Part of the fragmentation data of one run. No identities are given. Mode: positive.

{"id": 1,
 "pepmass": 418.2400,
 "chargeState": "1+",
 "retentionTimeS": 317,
 "peak_list": [[96.9572, 85], [99.0997, 109], [113.0729, 61], [123.0657, 104], [157.1074, 102], [181.0630, 48], [288.2834, 43], [341.2122, 117], [358.1644, 52], [367.1376, 55], [373.2919, 38], [383.0389, 248], [400.4752, 249], [401.2057, 1000]]}

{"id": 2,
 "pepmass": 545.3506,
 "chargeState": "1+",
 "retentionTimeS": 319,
 "peak_list": [[299.1300, 92], [327.1204, 84], [341.1993, 96], [355.2293, 84], [415.2864, 162], [447.0699, 170], [457.4155, 139], [469.4048, 112], [471.3652, 84], [485.0985, 90], [487.3527, 142], [510.3275, 174], [527.3101, 1000], [528.3230, 421]]}

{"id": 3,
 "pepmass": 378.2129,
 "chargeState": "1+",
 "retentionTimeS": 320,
 "peak_list": [[99.1178, 423], [101.1377, 269], [113.0550, 356], [123.1306, 316], [141.1517, 395], [155.1941, 131], [157.1227, 433], [159.1667, 141], [171.2159, 255], [248.1815, 436], [318.2218, 124], [343.2740, 159], [360.2425, 1000], [361.1767, 842]]}

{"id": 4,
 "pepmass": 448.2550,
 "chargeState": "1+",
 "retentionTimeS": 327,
 "peak_list": [[99.0250, 210], [109.0960, 123], [113.0675, 124], [115.1310, 140], [123.0643, 133], [157.1567, 157], [169.0766, 306], [204.1941, 117], [318.2079, 435], [403.3589, 96], [413.3095, 261], [429.4279, 132], [430.4305, 390], [431.2389, 1000]]}

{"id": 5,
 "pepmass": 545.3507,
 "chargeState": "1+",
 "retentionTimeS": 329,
 "peak_list": [[209.1700, 68], [269.9609, 68], [281.1103, 78], [401.3098, 76], [415.4020, 136], [457.2603, 185], [469.4575, 71], [485.4051, 90], [487.1730, 149], [509.2778, 129], [510.4536, 81], [527.3527, 479], [528.3367, 676], [545.3514, 1000]]}

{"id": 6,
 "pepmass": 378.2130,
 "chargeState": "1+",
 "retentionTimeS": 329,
 "peak_list": [[97.1025, 435], [99.0353, 554], [101.0786, 274], [111.1386, 185], [113.1366, 454], [115.0300, 579], [123.0285, 321], [141.1420, 236], [155.1980, 157], [157.0480, 359], [248.1697, 241], [318.2726, 155], [360.2974, 1000], [361.2631, 727]]}

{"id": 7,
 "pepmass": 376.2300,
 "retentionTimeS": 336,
 "peak_list": [[97.0855, 62], [99.0779, 173], [111.1314, 33], [113.0865, 38], [157.0377, 222], [169.1953, 31], [319.0820, 343], [320.1334, 1000], [341.2170, 151], [358.3029, 151], [359.1818, 460]]}

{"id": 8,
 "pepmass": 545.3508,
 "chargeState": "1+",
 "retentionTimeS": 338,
 "peak_list": [[325.2462, 151], [335.4151, 135], [345.3162, 142], [357.3327, 165], [362.2418, 133], [447.1156, 128], [457.2004, 278], [485.2607, 233], [487.3855, 138], [501.4560, 168], [509.3773, 291], [510.4133, 375], [527.2772, 1000], [528.3615, 562]]}

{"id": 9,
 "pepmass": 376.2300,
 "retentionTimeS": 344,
 "peak_list": [[97.0808, 62], [99.0003, 188], [113.0744, 47], [115.0181, 48], [157.1574, 292], [169.1702, 61], [263.0127, 53], [299.1924, 61], [319.1072, 291], [320.0982, 1000], [321.0787, 45], [341.1968, 215], [359.1875, 496], [376.2268, 583]]}

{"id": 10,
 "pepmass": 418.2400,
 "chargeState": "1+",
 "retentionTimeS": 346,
 "peak_list": [[99.0796, 85], [113.0407, 64], [115.1273, 46], [157.1195, 92], [169.0728, 39], [330.2438, 50], [341.1741, 119], [358.2452, 44], [373.3512, 41], [382.1914, 40], [383.2400, 232], [400.3233, 220], [401.1803, 1000], [418.2432, 374]]}

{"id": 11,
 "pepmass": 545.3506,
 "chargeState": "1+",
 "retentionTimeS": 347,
 "peak_list": [[273.2667, 93], [283.2052, 112], [319.2914, 107], [343.2575, 100], [415.3665, 152], [457.4535, 147], [485.3003, 152], [487.2314, 127], [499.3839, 123], [501.3082, 101], [510.3428, 206], [515.9642, 100], [527.3263, 1000], [528.3191, 736]]}

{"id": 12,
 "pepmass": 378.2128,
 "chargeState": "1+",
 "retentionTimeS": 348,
 "peak_list": [[85.0656, 165], [97.0663, 364], [99.0562, 527], [101.1167, 231], [113.1303, 357], [115.0682, 443], [123.1206, 251], [141.1423, 376], [157.0266, 478], [248.0881, 372], [332.3266, 137], [343.2489, 128], [360.2264, 1000], [361.2334, 812]]}

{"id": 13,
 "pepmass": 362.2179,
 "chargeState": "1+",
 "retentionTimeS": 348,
 "peak_list": [[97.0678, 149], [99.1103, 178], [101.1197, 108], [113.0525, 151], [115.0234, 111], [123.0483, 112], [157.0502, 108], [181.1798, 60], [215.1835, 63], [302.2366, 80], [327.2969, 92], [344.1884, 262], [345.2349, 1000], [362.2227, 569]]}

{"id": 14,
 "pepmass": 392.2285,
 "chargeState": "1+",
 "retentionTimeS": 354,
 "peak_list": [[97.0619, 196], [99.0732, 294], [113.0312, 320], [115.0533, 135], [123.1581, 135], [157.0768, 288], [262.2359, 140], [329.1671, 114], [332.2990, 104], [356.3118, 117], [357.1638, 380], [373.4518, 194], [374.2977, 921], [375.1647, 1000]]}

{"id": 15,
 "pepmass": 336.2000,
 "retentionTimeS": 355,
 "peak_list": [[115.1409, 110], [123.1644, 141], [164.1558, 72], [222.2484, 171], [224.1460, 76], [248.3122, 94], [276.2332, 154], [277.2241, 82], [278.2942, 162], [290.2197, 70], [300.1866, 162], [301.1889, 98], [318.2500, 1000], [319.2387, 340]]}

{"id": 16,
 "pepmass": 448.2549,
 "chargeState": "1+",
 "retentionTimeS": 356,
 "peak_list": [[99.0324, 173], [101.1013, 104], [109.0639, 155], [113.0108, 146], [115.1191, 148], [123.1322, 151], [157.1318, 132], [169.1214, 293], [204.2403, 111], [318.2603, 311], [403.3173, 125], [413.3235, 302], [430.4284, 424], [431.2675, 1000]]}

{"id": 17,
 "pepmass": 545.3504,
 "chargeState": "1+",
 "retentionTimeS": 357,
 "peak_list": [[343.3060, 110], [355.2714, 108], [413.2133, 111], [414.8503, 218], [457.0746, 121], [471.3046, 98], [485.1298, 193], [487.3678, 136], [501.7400, 107], [509.4374, 165], [510.3978, 179], [526.4133, 101], [527.4052, 1000], [528.3026, 558]]}

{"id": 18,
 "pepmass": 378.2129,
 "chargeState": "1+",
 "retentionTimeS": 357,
 "peak_list": [[97.0927, 414], [99.0865, 809], [101.0791, 325], [111.1503, 366], [113.0882, 344], [115.0650, 392], [123.0720, 328], [141.0305, 389], [157.1637, 432], [231.1740, 176], [248.1729, 409], [343.2146, 217], [360.2253, 1000], [361.1840, 933]]}

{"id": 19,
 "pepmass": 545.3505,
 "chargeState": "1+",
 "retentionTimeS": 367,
 "peak_list": [[136.9591, 193], [179.9742, 237], [248.2488, 174], [301.2131, 354], [325.1638, 248], [354.3363, 249], [415.2500, 206], [443.3788, 244], [483.4274, 253], [487.3289, 471], [510.1474, 333], [526.9709, 1000], [535.7173, 249], [536.9297, 327]]}

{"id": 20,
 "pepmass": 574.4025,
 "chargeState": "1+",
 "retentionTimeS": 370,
 "peak_list": [[443.3898, 83], [444.2595, 86], [481.2540, 298], [487.3710, 100], [497.4017, 128], [514.2636, 118], [515.1765, 89], [521.3721, 107], [529.4122, 92], [530.5494, 87], [539.3453, 758], [556.6607, 491], [557.3731, 1000], [565.2759, 140]]}

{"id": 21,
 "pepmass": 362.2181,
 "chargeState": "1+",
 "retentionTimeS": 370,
 "peak_list": [[97.0422, 211], [99.0710, 219], [101.0734, 221], [113.0872, 157], [115.1185, 125], [123.1118, 127], [152.9893, 58], [157.1155, 222], [232.0960, 75], [327.1614, 117], [343.4173, 57], [344.3744, 430], [345.1791, 994], [362.2133, 1000]]}

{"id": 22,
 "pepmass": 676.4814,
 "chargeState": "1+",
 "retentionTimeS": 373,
 "peak_list": [[617.6078, 107], [618.4304, 1000], [641.3473, 47], [658.3615, 52], [659.4413, 79]]}

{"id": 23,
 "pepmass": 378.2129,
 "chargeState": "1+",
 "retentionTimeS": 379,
 "peak_list": [[95.1073, 383], [97.1354, 547], [99.1281, 838], [115.1524, 832], [123.0619, 569], [138.9764, 294], [141.1373, 314], [142.1109, 285], [157.1273, 648], [248.2581, 731], [318.3657, 394], [342.1992, 270], [343.2454, 407], [361.2028, 1000]]}

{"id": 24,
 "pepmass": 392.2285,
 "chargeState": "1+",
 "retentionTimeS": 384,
 "peak_list": [[99.0152, 191], [113.0786, 183], [115.0867, 95], [127.1325, 100], [157.1237, 216], [262.2009, 90], [280.1953, 115], [332.3354, 99], [334.3260, 84], [356.4337, 145], [357.2445, 287], [373.2181, 109], [374.3086, 1000], [375.1692, 719]]}

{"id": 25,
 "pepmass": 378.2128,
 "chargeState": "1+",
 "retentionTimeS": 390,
 "peak_list": [[97.1072, 532], [99.0415, 792], [101.1385, 327], [111.1198, 223], [113.1260, 376], [139.1382, 163], [141.1096, 473], [157.1730, 429], [248.1462, 514], [318.1879, 255], [343.1065, 157], [359.3723, 230], [360.4239, 1000], [361.2922, 971]]}

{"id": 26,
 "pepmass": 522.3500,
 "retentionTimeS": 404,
 "peak_list": [[104.1070, 34], [184.0737, 1000], [185.0774, 370], [186.0781, 260], [504.3370, 44], [522.3484, 52]]}

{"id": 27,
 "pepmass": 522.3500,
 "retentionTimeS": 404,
 "peak_list": [[184.0855, 656], [185.0640, 293], [186.0509, 198], [502.4531, 32], [503.7497, 97], [504.3945, 1000]]}

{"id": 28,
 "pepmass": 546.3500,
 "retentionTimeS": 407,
 "peak_list": [[104.1070, 444], [105.1102, 147], [184.0736, 1000], [185.0773, 351], [186.0780, 236], [528.3357, 130], [546.3458, 385]]}

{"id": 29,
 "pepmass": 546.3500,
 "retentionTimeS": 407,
 "peak_list": [[184.0761, 321], [185.0369, 104], [186.0635, 45], [526.5972, 49], [527.4025, 866], [528.3452, 1000], [529.3467, 248]]}

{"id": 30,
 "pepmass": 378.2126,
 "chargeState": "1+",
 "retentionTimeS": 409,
 "peak_list": [[99.0825, 454], [113.0560, 262], [115.0453, 542], [123.1278, 281], [137.1152, 104], [141.1680, 136], [157.0440, 305], [171.2177, 131], [248.0324, 245], [318.2062, 160], [342.3484, 115], [343.3077, 246], [360.3355, 1000], [361.1864, 487]]}

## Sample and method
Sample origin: Homo sapiens
Instrument: LTQ Velos ETD
Clinical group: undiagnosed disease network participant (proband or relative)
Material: blood plasma
Method: LC-MS/MS lipidomics, positive mode
Data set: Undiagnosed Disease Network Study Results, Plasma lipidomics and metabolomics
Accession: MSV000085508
